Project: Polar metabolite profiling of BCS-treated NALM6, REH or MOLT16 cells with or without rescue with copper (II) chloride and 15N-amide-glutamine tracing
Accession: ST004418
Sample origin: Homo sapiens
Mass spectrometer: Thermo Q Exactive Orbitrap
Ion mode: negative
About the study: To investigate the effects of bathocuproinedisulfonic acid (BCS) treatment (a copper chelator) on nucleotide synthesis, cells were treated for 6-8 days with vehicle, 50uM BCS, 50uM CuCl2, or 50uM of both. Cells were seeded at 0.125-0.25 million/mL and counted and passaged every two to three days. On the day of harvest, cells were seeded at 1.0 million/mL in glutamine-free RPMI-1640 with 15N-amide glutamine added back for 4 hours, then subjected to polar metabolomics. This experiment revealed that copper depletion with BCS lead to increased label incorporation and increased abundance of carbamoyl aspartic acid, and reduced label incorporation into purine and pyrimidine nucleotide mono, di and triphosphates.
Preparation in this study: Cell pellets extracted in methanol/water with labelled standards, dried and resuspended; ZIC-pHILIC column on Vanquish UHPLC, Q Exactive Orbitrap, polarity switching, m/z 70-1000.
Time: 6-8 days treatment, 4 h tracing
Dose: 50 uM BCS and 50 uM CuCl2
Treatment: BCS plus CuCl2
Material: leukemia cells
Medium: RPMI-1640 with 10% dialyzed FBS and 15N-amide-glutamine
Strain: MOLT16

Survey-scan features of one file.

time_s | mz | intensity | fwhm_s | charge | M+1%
438 | 377.054 | 2.0e5 | 7 | - | -
438 | 274.038 | 1.7e5 | 6 | - | -
438 | 249.062 | 2.3e6 | 12 | - | -
438 | 165.068 | 1.8e6 | 12 | - | -
438 | 121.001 | 1.7e6 | 13 | - | -
438 | 142.016 | 1.7e6 | 12 | - | -
438 | 153.069 | 1.4e6 | 12 | - | -
438 | 165.998 | 1.3e6 | 10 | - | -
438 | 207.052 | 1.1e6 | 12 | - | -
438 | 273.074 | 1.1e6 | 15 | - | -
438 | 177.042 | 1.1e6 | 57 | - | -
438 | 217.036 | 9.4e5 | 10 | - | -
438 | 151.053 | 9.4e5 | 12 | - | -
438 | 174.042 | 8.5e5 | 13 | - | -
438 | 333.047 | 8.4e5 | 9 | - | -
438 | 120.072 | 8.0e5 | 19 | - | -
438 | 123.058 | 8.0e5 | 15 | - | -
438 | 140.001 | 7.4e5 | 12 | - | -
438 | 158.016 | 6.6e5 | 7 | - | -
438 | 439.047 | 5.9e5 | 7 | 1 | 16
438 | 235.047 | 5.1e5 | 8 | - | -
438 | 255.063 | 5.0e5 | 17 | - | -
438 | 203.021 | 4.7e5 | 10 | - | -
438 | 109.042 | 4.7e5 | 15 | - | -
438 | 383.969 | 4.6e5 | 16 | - | -
438 | 187.026 | 4.5e5 | 12 | - | -
438 | 291.009 | 4.4e5 | 10 | - | -
438 | 313.105 | 4.3e5 | 11 | - | -
438 | 124.006 | 4.2e5 | 10 | - | -
438 | 199.026 | 4.2e5 | 10 | - | -
438 | 193.036 | 3.8e5 | 10 | - | -
438 | 121.042 | 3.5e5 | 17 | - | -
438 | 393.050 | 3.1e5 | 8 | - | -
438 | 269.079 | 3.0e5 | 13 | - | -
438 | 447.060 | 3.0e5 | 9 | - | -
438 | 263.041 | 2.9e5 | 11 | - | -
438 | 139.053 | 2.7e5 | 13 | - | -
438 | 169.016 | 2.4e5 | 12 | - | -
438 | 258.062 | 2.4e5 | 11 | - | -
438 | 286.057 | 2.3e5 | 9 | - | -
438 | 246.063 | 2.2e5 | 13 | - | -
438 | 353.073 | 2.1e5 | 8 | - | -
438 | 124.042 | 2.0e5 | 31 | - | -
438 | 229.036 | 1.8e5 | 4 | - | -
438 | 292.012 | 1.8e5 | 10 | - | -
438 | 351.960 | 1.8e5 | 6 | - | -
438 | 244.008 | 1.8e5 | 9 | - | -
438 | 368.983 | 1.7e5 | 9 | - | -
438 | 118.053 | 1.7e5 | 12 | - | -
438 | 333.028 | 1.7e5 | 7 | - | -
438 | 380.056 | 1.6e5 | 7 | - | -
438 | 377.073 | 1.6e5 | 9 | - | -
438 | 476.087 | 1.6e5 | 7 | - | -
438 | 507.019 | 1.6e5 | 9 | - | -
438 | 171.141 | 1.5e5 | 13 | - | -
438 | 383.074 | 1.5e5 | 19 | - | -
438 | 356.111 | 1.5e5 | 9 | - | -
438 | 242.068 | 1.5e5 | 12 | - | -
440 | 256.047 | 7.3e5 | 9 | - | -
440 | 247.047 | 7.1e5 | 10 | - | -
440 | 342.095 | 6.4e5 | 13 | - | -
440 | 373.023 | 4.1e5 | 12 | 1 | 27
440 | 407.064 | 3.2e5 | 12 | - | -
440 | 319.049 | 2.8e5 | 11 | - | -
440 | 579.001 | 2.0e5 | 12 | - | -
440 | 335.063 | 2.3e6 | 11 | 1 | 12
440 | 275.022 | 1.6e6 | 11 | 1 | 8
440 | 366.997 | 1.3e6 | 9 | - | -
440 | 141.021 | 1.1e6 | 9 | - | -
440 | 385.090 | 8.3e5 | 11 | 1 | 15
440 | 493.066 | 7.2e5 | 10 | 1 | 22
440 | 135.058 | 6.6e5 | 20 | - | -
440 | 197.032 | 6.4e5 | 10 | - | -
440 | 303.084 | 6.4e5 | 13 | - | -
440 | 518.964 | 5.9e5 | 10 | 1 | 21
440 | 155.048 | 5.6e5 | 12 | - | -
440 | 201.983 | 5.3e5 | 12 | - | -
440 | 183.079 | 5.1e5 | 12 | - | -
440 | 127.005 | 4.9e5 | 15 | - | -
440 | 137.037 | 4.5e5 | 12 | - | -
440 | 192.053 | 4.4e5 | 10 | - | -
440 | 260.981 | 4.2e5 | 3 | - | -
440 | 153.994 | 4.0e5 | 12 | - | -
440 | 169.063 | 3.9e5 | 12 | - | -
440 | 231.015 | 3.9e5 | 10 | - | -
440 | 395.175 | 3.8e5 | 3 | - | -
440 | 432.098 | 3.6e5 | 15 | 1 | 20
440 | 289.057 | 3.2e5 | 10 | - | -
440 | 189.042 | 3.1e5 | 12 | - | -
440 | 319.068 | 2.8e5 | 9 | - | -
440 | 229.084 | 2.7e5 | 11 | - | -
440 | 112.014 | 2.7e5 | 16 | - | -
440 | 122.009 | 2.5e5 | 10 | - | -
440 | 188.021 | 2.4e5 | 12 | - | -
440 | 284.042 | 2.4e5 | 11 | - | -
440 | 125.037 | 2.4e5 | 9 | - | -
440 | 204.052 | 2.3e5 | 10 | - | -
440 | 300.073 | 2.1e5 | 9 | - | -
440 | 181.063 | 2.1e5 | 19 | - | -
440 | 345.028 | 2.1e5 | 12 | - | -
440 | 425.085 | 2.1e5 | 8 | - | -
440 | 123.011 | 2.0e5 | 13 | - | -
440 | 392.065 | 1.9e5 | 9 | - | -
440 | 382.064 | 1.9e5 | 8 | - | -
440 | 200.058 | 1.9e5 | 15 | - | -
440 | 429.080 | 1.8e5 | 13 | - | -
440 | 254.079 | 1.7e5 | 9 | - | -
440 | 386.074 | 1.7e5 | 8 | - | -
440 | 273.026 | 1.6e5 | 9 | - | -
440 | 154.983 | 1.6e5 | 13 | - | -
440 | 433.081 | 1.6e5 | 6 | - | -
440 | 415.100 | 1.6e5 | 12 | - | -
440 | 312.037 | 1.5e5 | 6 | - | -
441 | 287.042 | 5.0e5 | 12 | - | -
441 | 245.031 | 3.6e5 | 13 | - | -
441 | 504.082 | 2.8e5 | 8 | - | -
441 | 381.971 | 2.5e5 | 9 | - | -
441 | 565.005 | 1.8e5 | 9 | - | -
441 | 431.065 | 1.5e5 | 6 | - | -
441 | 161.011 | 1.9e6 | 10 | - | -
441 | 241.021 | 1.2e6 | 10 | 1 | 10
441 | 71.014 | 1.1e6 | 7 | - | -
441 | 150.003 | 9.2e5 | 12 | - | -
441 | 307.068 | 5.2e5 | 11 | - | -
441 | 133.016 | 4.6e5 | 12 | - | -
441 | 353.037 | 4.2e5 | 9 | - | -
441 | 122.026 | 2.9e5 | 45 | - | -
441 | 250.066 | 2.8e5 | 11 | - | -
441 | 129.032 | 2.5e5 | 32 | - | -
441 | 215.068 | 2.5e5 | 12 | - | -
441 | 594.981 | 2.4e5 | 6 | - | -
441 | 457.057 | 2.2e5 | 11 | - | -
441 | 376.033 | 2.0e5 | 6 | - | -
441 | 227.069 | 1.7e5 | 6 | - | -
441 | 479.005 | 1.7e5 | 6 | - | -
441 | 318.047 | 1.5e5 | 3 | - | -
442 | 361.023 | 1.3e6 | 8 | 1 | 13
442 | 291.975 | 3.4e5 | 37 | - | -
442 | 423.060 | 2.1e5 | 11 | - | -
442 | 315.036 | 1.4e5 | 12 | - | -
443 | 124.000 | 2.3e6 | 15 | 1 | 8
443 | 431.095 | 1.8e6 | 13 | - | -
443 | 275.997 | 9.9e5 | 19 | 1 | 15
443 | 201.089 | 5.3e5 | 20 | - | -
443 | 360.027 | 3.5e5 | 7 | - | -
443 | 126.021 | 3.0e5 | 17 | - | -
443 | 347.044 | 3.0e5 | 10 | - | -
443 | 334.991 | 2.8e5 | 11 | - | -
443 | 73.030 | 2.7e5 | 15 | - | -
443 | 202.037 | 2.7e5 | 16 | - | -
443 | 131.000 | 2.6e5 | 13 | - | -
443 | 234.035 | 1.9e5 | 16 | - | -
443 | 213.053 | 1.8e5 | 9 | - | -
443 | 433.044 | 1.6e5 | 9 | - | -
443 | 492.068 | 1.6e5 | 10 | - | -
443 | 279.036 | 1.5e5 | 6 | - | -
443 | 289.021 | 1.4e5 | 7 | - | -
444 | 593.960 | 4.9e5 | 13 | - | -
444 | 273.062 | 3.9e5 | 19 | - | -
444 | 315.017 | 3.6e5 | 9 | - | -
444 | 485.079 | 1.8e5 | 15 | - | -
444 | 360.039 | 1.5e5 | 10 | - | -
444 | 229.987 | 2.4e6 | 5 | - | -
444 | 94.981 | 1.7e6 | 7 | - | -
444 | 201.053 | 8.6e5 | 22 | - | -
444 | 303.975 | 5.6e5 | 6 | - | -
444 | 171.043 | 5.0e5 | 13 | - | -
444 | 143.109 | 3.6e5 | 51 | - | -
444 | 465.070 | 2.8e5 | 20 | - | -
444 | 140.037 | 2.7e5 | 64 | - | -
444 | 232.975 | 2.7e5 | 5 | - | -
444 | 394.751 | 2.4e5 | 7 | - | -
444 | 172.959 | 2.0e5 | 13 | - | -
444 | 231.983 | 2.0e5 | 7 | - | -
444 | 261.996 | 1.6e5 | 4 | - | -
444 | 170.047 | 1.6e5 | 12 | - | -
446 | 112.990 | 8.0e5 | 19 | - | -
446 | 231.990 | 3.5e5 | 3 | - | -
446 | 187.099 | 3.5e5 | 16 | - | -
446 | 296.476 | 3.3e5 | 10 | - | -
446 | 381.041 | 2.6e5 | 12 | - | -
446 | 136.042 | 2.6e5 | 57 | - | -
446 | 113.998 | 2.5e5 | 10 | - | -
446 | 425.004 | 2.4e5 | 10 | - | -
446 | 158.047 | 2.3e5 | 25 | - | -
446 | 114.021 | 2.1e5 | 60 | - | -
446 | 151.063 | 2.0e5 | 13 | - | -
446 | 594.962 | 1.9e5 | 9 | - | -
446 | 352.971 | 1.8e5 | 10 | - | -
446 | 353.008 | 1.8e5 | 19 | - | -
446 | 156.032 | 1.7e5 | 15 | - | -
446 | 182.047 | 1.6e5 | 28 | - | -
446 | 104.036 | 1.6e5 | 9 | - | -
446 | 391.572 | 1.5e5 | 9 | - | -
446 | 153.032 | 1.5e5 | 18 | - | -
446 | 373.078 | 1.4e5 | 12 | - | -
447 | 405.029 | 8.7e5 | 9 | 1 | 19
447 | 244.047 | 3.0e5 | 24 | - | -
447 | 212.058 | 2.3e5 | 56 | - | -
447 | 343.029 | 2.1e5 | 11 | - | -
447 | 290.033 | 2.0e5 | 19 | - | -
447 | 256.237 | 1.8e5 | 51 | - | -
447 | 245.982 | 1.8e5 | 7 | - | -
447 | 691.182 | 1.5e5 | 6 | - | -
447 | 281.029 | 1.4e5 | 6 | - | -
448 | 317.052 | 3.3e5 | 20 | 1 | 33
449 | 350.976 | 2.3e6 | 3 | 1 | 9
449 | 275.980 | 1.3e6 | 3 | - | -
449 | 322.004 | 1.2e6 | 13 | 1 | 15
449 | 278.013 | 8.9e5 | 11 | - | -
449 | 273.977 | 8.3e5 | 3 | - | -
449 | 228.997 | 8.3e5 | 12 | 1 | 13
449 | 303.975 | 7.9e5 | 3 | - | -
449 | 126.907 | 7.0e5 | 10 | - | -
449 | 231.990 | 6.7e5 | 4 | - | -
449 | 232.974 | 5.7e5 | 4 | - | -
449 | 113.026 | 5.7e5 | 9 | - | -
449 | 164.990 | 4.5e5 | 22 | - | -
449 | 233.982 | 4.3e5 | 4 | - | -
449 | 394.760 | 4.0e5 | 6 | - | -
449 | 242.982 | 3.9e5 | 6 | - | -
449 | 319.988 | 3.9e5 | 16 | - | -
449 | 219.052 | 3.8e5 | 16 | - | -
449 | 406.993 | 3.5e5 | 10 | 1 | 35
449 | 243.032 | 3.3e5 | 10 | - | -
449 | 398.967 | 3.2e5 | 6 | - | -
449 | 395.177 | 3.2e5 | 9 | - | -
449 | 367.007 | 3.1e5 | 16 | - | -
449 | 245.040 | 3.1e5 | 15 | - | -
449 | 154.964 | 2.9e5 | 12 | - | -
449 | 178.993 | 2.5e5 | 26 | - | -
449 | 217.017 | 2.4e5 | 12 | - | -
449 | 245.079 | 2.3e5 | 15 | - | -
449 | 207.024 | 2.3e5 | 48 | - | -
449 | 106.997 | 2.3e5 | 42 | - | -
449 | 784.151 | 1.7e5 | 9 | - | -
449 | 321.985 | 1.7e5 | 3 | - | -
449 | 229.036 | 1.7e5 | 9 | - | -
449 | 272.042 | 1.7e5 | 8 | - | -
449 | 237.125 | 1.6e5 | 4 | - | -
449 | 582.979 | 1.6e5 | 17 | - | -
449 | 288.062 | 1.6e5 | 6 | - | -
450 | 265.057 | 1.7e6 | 19 | 1 | 15
450 | 289.030 | 1.5e6 | 15 | - | -
450 | 153.021 | 6.8e5 | 41 | - | -
450 | 152.037 | 4.1e5 | 23 | - | -
450 | 183.001 | 1.7e5 | 26 | - | -
451 | 514.031 | 1.5e5 | 13 | - | -
451 | 397.042 | 1.9e6 | 13 | 1 | 16
451 | 242.029 | 1.6e6 | 13 | - | -
451 | 334.023 | 4.2e5 | 15 | - | -
451 | 298.003 | 4.0e5 | 16 | - | -
451 | 261.048 | 2.3e5 | 20 | - | -
451 | 475.071 | 2.2e5 | 13 | - | -
451 | 190.951 | 1.6e5 | 6 | - | -
451 | 129.069 | 1.5e5 | 12 | - | -
451 | 100.986 | 1.4e5 | 6 | - | -
451 | 449.106 | 1.4e5 | 19 | - | -
453 | 389.074 | 2.1e5 | 13 | - | -
453 | 460.079 | 8.5e5 | 24 | - | -
453 | 113.026 | 5.9e5 | 34 | - | -
453 | 125.026 | 3.3e5 | 64 | - | -
453 | 189.092 | 2.6e5 | 13 | - | -
453 | 143.036 | 2.6e5 | 47 | - | -
453 | 191.031 | 2.5e5 | 6 | - | -
453 | 170.047 | 2.4e5 | 44 | - | -
453 | 307.037 | 2.1e5 | 16 | - | -
453 | 185.058 | 1.9e5 | 12 | - | -
454 | 487.096 | 2.4e5 | 20 | 1 | 13
454 | 454.093 | 1.5e5 | 19 | 1 | 37
454 | 469.085 | 3.3e5 | 14 | - | -
454 | 144.032 | 3.0e5 | 50 | - | -
454 | 123.011 | 1.6e5 | 47 | - | -
456 | 395.170 | 1.4e5 | 9 | - | -
456 | 130.016 | 2.3e6 | 6 | - | -
456 | 293.052 | 9.7e5 | 34 | - | -
456 | 261.073 | 2.5e5 | 16 | - | -
456 | 139.053 | 2.3e5 | 22 | - | -
456 | 199.992 | 1.5e5 | 16 | - | -
456 | 426.080 | 1.5e5 | 16 | - | -
457 | 275.042 | 7.2e5 | 20 | - | -
457 | 453.090 | 8.9e5 | 19 | - | -
457 | 376.078 | 6.2e5 | 12 | 1 | 17
457 | 215.021 | 4.5e5 | 25 | - | -
457 | 365.036 | 4.5e5 | 29 | - | -
457 | 189.023 | 4.4e5 | 13 | - | -
457 | 301.068 | 3.6e5 | 16 | - | -
457 | 297.047 | 3.5e5 | 10 | - | -
457 | 355.053 | 2.8e5 | 10 | - | -
457 | 253.003 | 2.3e5 | 11 | - | -
457 | 261.044 | 1.6e5 | 25 | - | -
457 | 279.036 | 1.4e5 | 11 | - | -
459 | 212.076 | 1.2e6 | 76 | - | -
459 | 531.117 | 9.6e5 | 16 | 1 | 22
459 | 123.017 | 5.1e5 | 51 | - | -
459 | 187.074 | 2.5e5 | 13 | - | -
459 | 478.088 | 2.4e5 | 18 | - | -
459 | 333.064 | 1.6e5 | 8 | - | -
459 | 399.061 | 1.5e5 | 35 | - | -
460 | 530.121 | 2.3e5 | 16 | - | -
460 | 304.037 | 2.2e6 | 18 | - | -
460 | 167.006 | 1.2e6 | 58 | - | -
460 | 323.044 | 8.2e5 | 22 | - | -
460 | 287.059 | 8.2e5 | 6 | - | -
460 | 277.038 | 5.1e5 | 13 | - | -
460 | 248.078 | 4.4e5 | 47 | - | -
460 | 214.037 | 3.2e5 | 13 | - | -
460 | 105.016 | 2.7e5 | 4 | - | -
460 | 322.047 | 2.5e5 | 21 | - | -
460 | 131.017 | 2.1e5 | 16 | - | -
460 | 105.050 | 1.5e5 | 6 | - | -
460 | 276.042 | 1.5e5 | 9 | - | -
460 | 215.068 | 1.5e5 | 9 | - | -
460 | 166.016 | 1.4e5 | 20 | - | -
461 | 320.044 | 1.8e6 | 17 | - | -
461 | 374.079 | 1.0e6 | 13 | - | -
461 | 319.048 | 4.5e5 | 16 | - | -
462 | 233.048 | 6.6e5 | 17 | - | -
462 | 477.090 | 3.4e5 | 16 | - | -
462 | 221.037 | 2.5e5 | 9 | - | -
462 | 437.075 | 1.6e5 | 15 | - | -
463 | 593.118 | 1.4e5 | 15 | - | -
463 | 479.086 | 6.5e5 | 25 | - | -
463 | 199.037 | 2.0e5 | 19 | - | -
464 | 398.058 | 7.8e5 | 31 | - | -
464 | 468.101 | 2.0e5 | 20 | 1 | 15
464 | 232.052 | 1.7e5 | 12 | - | -
465 | 476.086 | 1.4e6 | 18 | - | -
465 | 475.090 | 4.8e5 | 18 | - | -
465 | 74.025 | 3.7e5 | 66 | - | -
465 | 235.047 | 1.5e5 | 21 | - | -
465 | 244.055 | 1.5e5 | 22 | - | -
466 | 183.014 | 1.8e5 | 22 | - | -
466 | 412.036 | 1.6e5 | 9 | - | -
466 | 241.036 | 1.5e5 | 15 | - | -
466 | 137.026 | 1.4e5 | 25 | - | -
466 | 344.063 | 1.4e5 | 15 | - | -
467 | 474.088 | 2.7e5 | 18 | - | -
468 | 162.042 | 1.8e6 | 44 | - | -
468 | 118.016 | 1.1e6 | 40 | - | -
468 | 523.076 | 3.5e5 | 21 | - | -
468 | 421.056 | 2.0e5 | 19 | - | -
468 | 234.035 | 1.9e5 | 12 | - | -
468 | 276.073 | 1.8e5 | 37 | - | -
468 | 127.042 | 1.5e5 | 19 | - | -
468 | 367.053 | 1.5e5 | 25 | - | -
468 | 260.078 | 1.4e5 | 4 | - | -
469 | 406.044 | 1.7e6 | 32 | - | -
469 | 201.042 | 1.2e6 | 44 | - | -
469 | 259.047 | 1.0e6 | 26 | - | -
469 | 192.053 | 9.2e5 | 18 | - | -
469 | 294.994 | 4.8e5 | 25 | - | -
469 | 166.056 | 4.7e5 | 61 | - | -
469 | 294.084 | 4.3e5 | 18 | - | -
469 | 575.107 | 4.1e5 | 14 | 1 | 32
469 | 183.031 | 3.9e5 | 42 | - | -
469 | 404.046 | 3.2e5 | 29 | - | -
469 | 286.057 | 3.0e5 | 15 | - | -
469 | 423.059 | 1.8e5 | 23 | - | -
469 | 130.089 | 1.8e5 | 31 | - | -
469 | 190.027 | 1.8e5 | 6 | - | -
469 | 449.058 | 1.6e5 | 10 | - | -
469 | 216.052 | 1.5e5 | 25 | - | -
469 | 418.069 | 1.4e5 | 13 | - | -
470 | 304.049 | 8.2e5 | 19 | - | -
470 | 486.112 | 2.6e5 | 15 | - | -
470 | 485.127 | 2.6e5 | 15 | - | -
471 | 243.052 | 1.2e6 | 40 | - | -
471 | 141.021 | 9.7e5 | 41 | - | -
471 | 419.066 | 5.1e5 | 16 | - | -
471 | 425.058 | 3.7e5 | 16 | 1 | 16
471 | 229.036 | 3.4e5 | 16 | - | -
471 | 207.035 | 3.2e5 | 35 | - | -
471 | 291.009 | 2.6e5 | 16 | - | -
471 | 322.059 | 2.0e5 | 19 | - | -
471 | 392.065 | 1.8e5 | 13 | 1 | 40
471 | 375.058 | 1.7e5 | 16 | - | -
472 | 405.048 | 4.4e5 | 35 | - | -
472 | 520.077 | 1.4e5 | 18 | - | -
472 | 401.058 | 5.7e5 | 38 | 1 | 13
472 | 189.005 | 4.4e5 | 47 | - | -
472 | 381.032 | 3.5e5 | 22 | - | -
472 | 303.052 | 2.6e5 | 19 | - | -
472 | 473.074 | 1.7e5 | 15 | - | -
473 | 262.058 | 6.4e5 | 22 | - | -
473 | 503.085 | 2.4e5 | 17 | - | -
473 | 234.063 | 6.7e5 | 19 | - | -
473 | 168.014 | 5.2e5 | 60 | - | -
473 | 272.089 | 4.5e5 | 19 | - | -
473 | 408.048 | 3.9e5 | 22 | - | -
473 | 422.005 | 3.3e5 | 21 | - | -
473 | 249.043 | 2.5e5 | 18 | - | -
473 | 190.028 | 2.5e5 | 6 | - | -
473 | 478.103 | 2.1e5 | 20 | - | -
473 | 116.985 | 2.0e5 | 40 | - | -
473 | 294.010 | 1.7e5 | 17 | - | -
473 | 494.097 | 1.6e5 | 16 | - | -
473 | 199.026 | 1.6e5 | 29 | - | -
475 | 259.978 | 1.4e6 | 3 | - | -
475 | 229.987 | 1.2e6 | 3 | - | -
